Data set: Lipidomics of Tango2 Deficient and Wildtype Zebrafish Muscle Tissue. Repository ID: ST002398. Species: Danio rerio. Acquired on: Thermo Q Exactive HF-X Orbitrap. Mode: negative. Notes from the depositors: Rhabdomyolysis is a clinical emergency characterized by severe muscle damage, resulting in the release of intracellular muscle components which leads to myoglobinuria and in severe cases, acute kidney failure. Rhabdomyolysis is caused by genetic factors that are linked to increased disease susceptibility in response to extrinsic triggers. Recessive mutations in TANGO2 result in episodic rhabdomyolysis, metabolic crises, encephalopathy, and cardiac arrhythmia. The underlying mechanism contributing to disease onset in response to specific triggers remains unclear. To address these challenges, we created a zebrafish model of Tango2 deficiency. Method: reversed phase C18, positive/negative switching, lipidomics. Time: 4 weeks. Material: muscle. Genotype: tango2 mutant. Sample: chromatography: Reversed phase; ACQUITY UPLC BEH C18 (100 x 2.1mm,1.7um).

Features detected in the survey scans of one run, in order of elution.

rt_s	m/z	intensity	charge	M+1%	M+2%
764	226.9713	2.7e5	-	-	-
764	361.0095	2.5e5	-	-	-
764	863.5901	2.5e5	-	-	-
764	332.1134	2.4e5	-	-	-
764	254.9865	2.1e5	-	-	-
764	540.0375	1.9e5	-	-	-
764	297.2434	1.5e5	-	-	-
764	633.6223	1.4e5	-	-	-
766	620.6009	7.0e5	-	-	-
766	800.6216	5.2e5	-	-	-
766	817.8040	4.7e5	-	-	-
766	751.6130	2.5e5	-	-	-
767	779.6440	6.4e5	-	-	-
767	864.5318	3.3e5	-	-	-
767	471.0246	2.8e5	-	-	-
767	491.0495	2.4e5	-	-	-
767	300.9912	2.0e5	-	-	-
769	862.5855	6.0e5	-	-	-
769	283.0001	2.6e5	-	-	-
769	323.8113	2.3e5	-	-	-
769	862.5256	2.2e5	-	-	-
769	599.0510	1.8e5	-	-	-
769	298.9937	1.5e5	-	-	-
769	218.9052	1.4e5	-	-	-
770	862.6349	6.4e5	-	-	-
770	718.6145	6.3e5	-	-	-
770	560.0419	2.7e5	-	-	-
770	305.0028	2.0e5	-	-	-
770	314.9878	1.4e5	-	-	-
772	846.6644	7.1e5	-	-	-
772	535.5469	3.4e5	-	-	-
772	1075.0772	3.4e5	-	-	-
772	813.0722	2.9e5	-	-	-
772	412.8527	2.0e5	-	-	-
773	815.7905	4.9e5	1	58	-
773	902.6907	3.8e5	-	-	-
773	1029.8768	2.3e5	-	-	-
773	444.1068	2.2e5	-	-	-
773	403.0009	1.8e5	-	-	-
774	218.8889	7.0e5	-	-	-
774	833.8002	4.0e5	1	75	-
774	872.7243	4.0e5	-	-	-
774	223.8393	2.5e5	-	-	-
774	736.5877	2.3e5	-	-	-
774	415.0182	2.3e5	-	-	-
774	276.9909	1.6e5	-	-	-
776	1666.9670	2.5e5	-	-	-
776	209.8338	2.1e5	-	-	-
777	863.5019	6.1e5	-	-	-
777	829.8054	6.1e5	1	75	-
777	319.8172	5.5e5	-	-	-
777	828.6982	5.4e5	-	-	-
777	831.8184	4.8e5	-	-	-
777	801.6884	2.9e5	-	-	-
777	263.7723	2.4e5	-	-	-
777	1466.9764	2.1e5	-	-	-
777	537.7943	2.1e5	-	-	-
779	225.7984	5.7e5	-	-	-
779	873.7101	5.3e5	1	63	-
779	712.6484	5.1e5	-	-	-
779	692.6586	4.2e5	-	-	-
779	840.6974	3.4e5	-	-	-
779	910.1429	2.9e5	-	-	-
779	228.9895	2.6e5	-	-	-
779	356.9974	1.7e5	-	-	-
779	220.8451	1.2e5	-	-	-
780	813.6901	6.2e5	1	50	-
780	863.6148	3.7e5	-	-	-
780	323.0124	2.2e5	-	-	-
780	465.7875	1.4e5	-	-	-
782	440.9967	2.8e5	-	-	-
782	367.0349	2.3e5	-	-	-
782	394.9944	1.7e5	-	-	-
782	344.9968	1.6e5	-	-	-
782	858.5303	1.6e5	-	-	-
783	680.0292	2.2e5	-	-	-
783	813.0734	2.1e5	-	-	-
785	696.6525	7.4e5	1	35	-
785	227.7954	3.3e5	-	-	-
785	423.0072	2.2e5	-	-	-
785	244.9844	2.1e5	-	-	-
785	747.4984	1.9e5	-	-	-
785	385.0093	1.8e5	-	-	-
785	218.9875	1.5e5	-	-	-
786	664.6263	6.1e5	-	-	-
786	549.5625	3.1e5	-	-	-
786	296.9966	1.8e5	-	-	-
787	379.0003	2.2e5	-	-	-
787	305.0021	1.8e5	-	-	-
787	390.8707	1.7e5	-	-	-
787	276.9906	1.5e5	-	-	-
787	314.9871	1.4e5	-	-	-
789	1017.8421	2.6e5	-	-	-
789	432.1233	2.6e5	-	-	-
789	320.9967	2.1e5	-	-	-
789	435.0072	1.9e5	-	-	-
790	1666.9647	3.1e5	-	-	-
790	887.8471	3.1e5	-	-	-
790	332.9972	2.9e5	-	-	-
790	420.9908	1.8e5	-	-	-
790	373.0099	1.8e5	-	-	-
790	302.9868	1.4e5	-	-	-
791	245.0794	2.7e5	-	-	-
791	501.0159	2.4e5	-	-	-
791	796.0849	1.8e5	-	-	-
793	301.6887	4.0e5	-	-	-
793	854.7131	3.8e5	-	-	-
793	242.9864	1.7e5	-	-	-
794	680.6581	6.2e5	-	-	-
794	264.9906	2.7e5	-	-	-
794	299.9190	2.5e5	-	-	-
794	862.5508	2.4e5	-	-	-
794	860.8566	2.0e5	-	-	-
794	381.0156	1.5e5	-	-	-
797	254.9864	2.2e5	-	-	-
797	415.0175	2.2e5	-	-	-
797	204.9892	2.2e5	-	-	-
797	446.1032	2.0e5	-	-	-
797	540.7894	2.0e5	-	-	-
799	648.6332	6.6e5	-	-	-
799	861.6184	2.5e5	-	-	-
800	857.8365	6.0e5	1	56	-
800	875.8458	4.6e5	1	64	-
800	678.6423	4.0e5	-	-	-
800	471.0249	2.4e5	-	-	-
800	206.9725	2.2e5	-	-	-
801	864.5353	3.3e5	-	-	-
801	223.8393	2.1e5	-	-	-
801	356.9979	2.0e5	-	-	-
801	491.0492	1.9e5	-	-	-
801	248.9219	1.8e5	-	-	-
801	451.0371	1.5e5	-	-	-
803	930.7222	2.8e5	-	-	-
803	864.5098	2.1e5	-	-	-
803	323.8112	1.9e5	-	-	-
804	701.5140	2.9e5	-	-	-
806	871.8512	6.2e5	-	-	-
806	873.8666	5.4e5	-	-	-
806	301.6740	3.9e5	-	-	-
806	793.6589	2.5e5	-	-	-
806	367.0343	2.4e5	-	-	-
806	418.0713	1.8e5	-	-	-
806	281.0021	1.8e5	-	-	-
806	250.9945	1.6e5	-	-	-
806	319.0002	1.5e5	-	-	-
807	279.0062	1.7e5	-	-	-
808	740.6797	4.3e5	-	-	-
808	315.0068	2.7e5	-	-	-
808	397.2269	2.2e5	-	-	-
808	434.0260	1.9e5	-	-	-
810	694.6746	7.3e5	-	-	-
810	696.6521	4.6e5	-	-	-
810	261.7752	2.4e5	-	-	-
810	390.8707	2.0e5	-	-	-
810	358.9940	1.9e5	-	-	-
811	577.5937	4.3e5	-	-	-
811	209.8337	2.6e5	-	-	-
811	813.0719	2.5e5	-	-	-
811	324.9904	1.9e5	-	-	-
811	321.2107	1.9e5	-	-	-
813	708.6531	2.5e5	-	-	-
813	322.9933	2.4e5	-	-	-
813	361.0093	2.3e5	-	-	-
813	537.7939	2.3e5	-	-	-
813	323.0125	2.1e5	-	-	-
813	332.1130	1.7e5	-	-	-
813	242.9868	1.6e5	-	-	-
814	692.6583	6.5e5	-	-	-
814	862.5233	3.2e5	-	-	-
815	724.6842	6.7e5	-	-	-
815	944.7352	6.2e5	-	-	-
815	218.8873	4.4e5	-	-	-
815	591.6101	4.2e5	-	-	-
815	929.8935	2.9e5	-	-	-
815	365.0031	2.2e5	-	-	-
815	356.9981	2.1e5	-	-	-
815	305.0028	2.0e5	-	-	-
815	1017.8417	1.9e5	-	-	-
815	532.7994	1.4e5	-	-	-
817	301.6887	3.9e5	-	-	-
817	228.9894	2.4e5	-	-	-
817	790.5460	2.2e5	-	-	-
817	290.9866	1.7e5	-	-	-
818	845.8362	6.1e5	1	67	-
818	863.6085	3.8e5	-	-	-
818	861.6066	2.5e5	-	-	-
818	373.0100	2.1e5	-	-	-
818	228.9692	1.9e5	-	-	-
818	375.0064	1.7e5	-	-	-
819	533.7996	2.6e5	-	-	-
819	680.0296	2.2e5	-	-	-
819	717.7140	2.1e5	-	-	-
821	901.8994	6.2e5	-	-	-
821	245.0795	3.7e5	-	-	-
821	1493.9517	2.3e5	-	-	-
821	416.0752	2.1e5	-	-	-
821	244.9843	1.6e5	-	-	-
822	899.8820	3.9e5	-	-	-
822	496.1032	3.1e5	-	-	-
822	300.9911	2.1e5	-	-	-
822	736.5869	2.1e5	-	-	-
822	219.8917	1.6e5	-	-	-
822	268.9845	1.4e5	-	-	-
824	708.6902	5.6e5	-	-	-
825	807.6745	2.7e5	-	-	-
825	1011.8783	2.5e5	-	-	-
825	861.0558	2.1e5	-	-	-
825	337.2055	1.7e5	-	-	-
825	278.9867	1.6e5	-	-	-
826	900.8862	3.4e5	-	-	-
826	859.8509	2.8e5	-	-	-
826	298.9936	2.1e5	-	-	-
828	917.8932	5.5e5	1	86	-
828	401.0041	1.7e5	-	-	-
828	379.0000	1.5e5	-	-	-
829	913.8974	5.6e5	1	59	-
829	218.8997	5.3e5	-	-	-
829	374.2451	2.1e5	-	-	-
829	315.0065	2.0e5	-	-	-
829	945.9233	2.0e5	-	-	-
831	915.9130	3.9e5	-	-	-
831	215.8683	2.0e5	-	-	-
832	910.1436	2.7e5	-	-	-
832	451.0183	2.7e5	-	-	-
832	481.0095	2.7e5	-	-	-
832	316.9838	2.5e5	-	-	-
832	851.1056	1.9e5	-	-	-
833	633.6572	4.9e5	-	-	-
833	323.0125	2.4e5	-	-	-
833	390.8705	2.4e5	-	-	-
833	532.7999	1.9e5	-	-	-
833	737.5843	1.8e5	-	-	-
835	794.7260	3.5e5	-	-	-
835	1666.9642	2.7e5	-	-	-
835	361.0091	2.4e5	-	-	-
835	206.9725	2.1e5	-	-	-
835	248.9732	1.9e5	-	-	-
835	759.7622	1.8e5	-	-	-
835	397.2266	1.6e5	-	-	-
835	218.9882	1.5e5	-	-	-
836	415.0172	2.3e5	-	-	-
836	433.0098	2.3e5	-	-	-
836	609.5577	2.0e5	-	-	-
836	417.0164	1.5e5	-	-	-
837	768.7115	4.4e5	-	-	-
837	813.0727	2.3e5	-	-	-
837	250.9941	2.0e5	-	-	-
837	837.0914	2.0e5	-	-	-
837	323.8112	1.7e5	-	-	-
839	971.9399	4.1e5	-	-	-
839	473.0036	1.9e5	-	-	-
839	754.5459	1.8e5	-	-	-
839	294.1827	1.6e5	-	-	-
840	461.0030	2.8e5	-	-	-
840	209.8336	2.2e5	-	-	-
840	420.9905	1.9e5	-	-	-
840	336.9908	1.8e5	-	-	-
841	752.7161	4.6e5	-	-	-
841	619.6412	4.3e5	-	-	-
841	864.5459	3.2e5	-	-	-
841	720.6902	3.2e5	-	-	-
841	1017.8412	2.4e5	-	-	-
841	533.7991	2.2e5	-	-	-
841	1466.9764	1.9e5	-	-	-
841	452.9978	1.6e5	-	-	-
841	300.9905	1.4e5	-	-	-
843	1496.9711	4.2e5	-	-	-
843	620.6445	3.0e5	-	-	-
843	401.0038	1.9e5	-	-	-
843	396.9910	1.7e5	-	-	-
844	943.9454	4.3e5	1	85	-
844	680.0287	2.0e5	-	-	-
845	729.6773	4.7e5	-	-	-
845	1445.9516	4.1e5	1	77	-
845	301.6886	3.4e5	-	-	-
845	1469.9522	3.4e5	1	74	-
845	823.0753	3.0e5	-	-	-
845	838.5578	2.1e5	-	-	-
845	554.8413	1.9e5	-	-	-
845	467.0135	1.9e5	-	-	-
845	436.0269	1.8e5	-	-	-
845	228.9690	1.7e5	-	-	-
847	1495.9678	4.5e5	-	-	-
847	859.8865	2.9e5	-	-	-
847	296.9968	1.9e5	-	-	-
848	249.9781	3.3e5	-	-	-
848	385.0094	2.1e5	-	-	-
848	519.0260	2.1e5	-	-	-
848	218.9030	2.0e5	-	-	-
848	375.0061	1.8e5	-	-	-
849	560.0422	3.3e5	-	-	-
849	794.0754	3.2e5	-	-	-
849	1521.9761	2.0e5	-	-	-
849	397.2263	1.8e5	-	-	-
851	959.9418	6.0e5	1	77	-
851	1471.9667	5.0e5	-	-	-
851	941.9309	4.2e5	1	79	-
851	995.8792	4.1e5	-	-	-
851	634.6596	2.8e5	-	-	-
851	540.7892	2.3e5	-	-	-
851	432.1234	2.2e5	-	-	-
851	305.0025	2.1e5	-	-	-
851	246.9996	2.0e5	-	-	-
851	511.0379	2.0e5	-	-	-
851	373.0100	2.0e5	-	-	-
851	206.9423	2.0e5	-	-	-
851	321.2105	1.9e5	-	-	-
851	469.0100	1.6e5	-	-	-
851	368.9972	1.2e5	-	-	-
852	1497.9812	6.6e5	-	-	-
852	736.5877	2.4e5	-	-	-
852	302.9871	1.8e5	-	-	-
852	381.0153	1.8e5	-	-	-
852	232.9842	1.7e5	-	-	-
852	250.9943	1.6e5	-	-	-
853	955.9442	6.8e5	1	73	-
853	661.6897	6.7e5	-	-	-
853	218.8907	4.1e5	-	-	-
853	766.7320	3.8e5	-	-	-
853	329.0027	1.8e5	-	-	-
853	323.8111	1.6e5	-	-	-
855	341.1091	2.8e5	-	-	-
855	465.7874	2.4e5	-	-	-
855	358.9943	2.3e5	-	-	-
855	367.0347	2.3e5	-	-	-
856	863.6077	4.0e5	-	-	-
856	861.6065	2.3e5	-	-	-
856	1519.9647	2.2e5	-	-	-
857	1498.9860	6.5e5	-	-	-
857	1472.9713	4.6e5	-	-	-
857	609.5585	2.0e5	-	-	-
857	240.9896	1.8e5	-	-	-
859	436.0276	2.7e5	-	-	-
859	209.8337	2.0e5	-	-	-
859	399.0071	1.6e5	-	-	-
859	276.9910	1.5e5	-	-	-
860	675.7053	6.7e5	1	51	-
860	501.0159	2.9e5	-	-	-
860	343.0181	1.8e5	-	-	-
860	350.9884	1.4e5	-	-	-
862	752.7168	5.2e5	-	-	-
862	846.0823	3.5e5	-	-	-
862	701.5138	2.9e5	-	-	-
862	248.9956	2.2e5	-	-	-
862	706.7098	2.2e5	-	-	-
862	416.0755	1.9e5	-	-	-
863	1499.9965	4.8e5	-	-	-
863	864.5391	3.7e5	-	-	-
863	262.9945	1.6e5	-	-	-
863	220.9840	1.6e5	-	-	-
864	929.9311	5.6e5	1	59	-
864	857.8722	3.5e5	-	-	-
864	801.8107	2.5e5	-	-	-
864	356.9980	2.2e5	-	-	-
864	395.0116	2.0e5	-	-	-
864	232.9315	1.8e5	-	-	-
864	1526.0047	1.7e5	-	-	-
864	304.9838	1.7e5	-	-	-
866	365.0032	2.6e5	-	-	-
866	283.0003	2.4e5	-	-	-
866	1016.0058	2.3e5	-	-	-
866	214.9935	1.7e5	-	-	-
866	569.0237	1.7e5	-	-	-
866	308.9972	1.4e5	-	-	-
866	203.9409	1.3e5	-	-	-
867	985.9909	3.5e5	-	-	-
867	984.9822	2.7e5	-	-	-
867	435.0072	2.0e5	-	-	-
867	455.0134	1.9e5	-	-	-
867	218.8866	1.6e5	-	-	-
868	401.0219	2.2e5	-	-	-
868	248.9732	2.1e5	-	-	-
868	242.1762	1.9e5	-	-	-
868	473.0037	1.7e5	-	-	-
868	551.0338	1.5e5	-	-	-
868	318.9992	1.5e5	-	-	-
870	757.7112	4.7e5	-	-	-
870	662.6929	4.0e5	-	-	-
870	549.8464	2.6e5	-	-	-
870	1521.9777	2.4e5	-	-	-
870	434.0263	2.3e5	-	-	-
871	1001.9893	7.2e5	1	56	-
871	796.0848	2.9e5	-	-	-
871	256.9844	1.8e5	-	-	-
872	1473.9805	6.8e5	1	75	-
874	491.0492	2.2e5	-	-	-
874	228.9693	1.6e5	-	-	-
875	997.9934	5.3e5	1	68	-
875	1000.0055	4.7e5	-	-	-
875	223.8392	2.4e5	-	-	-
875	399.0065	1.7e5	-	-	-
875	278.9866	1.2e5	-	-	-
876	298.9934	2.0e5	-	-	-
876	322.9932	1.7e5	-	-	-
878	1075.0769	2.6e5	-	-	-
878	412.8524	1.9e5	-	-	-
878	413.0033	1.7e5	-	-	-
879	1475.9957	7.1e5	1	73	-
879	1501.0013	4.5e5	-	-	-
879	862.5266	3.0e5	-	-	-
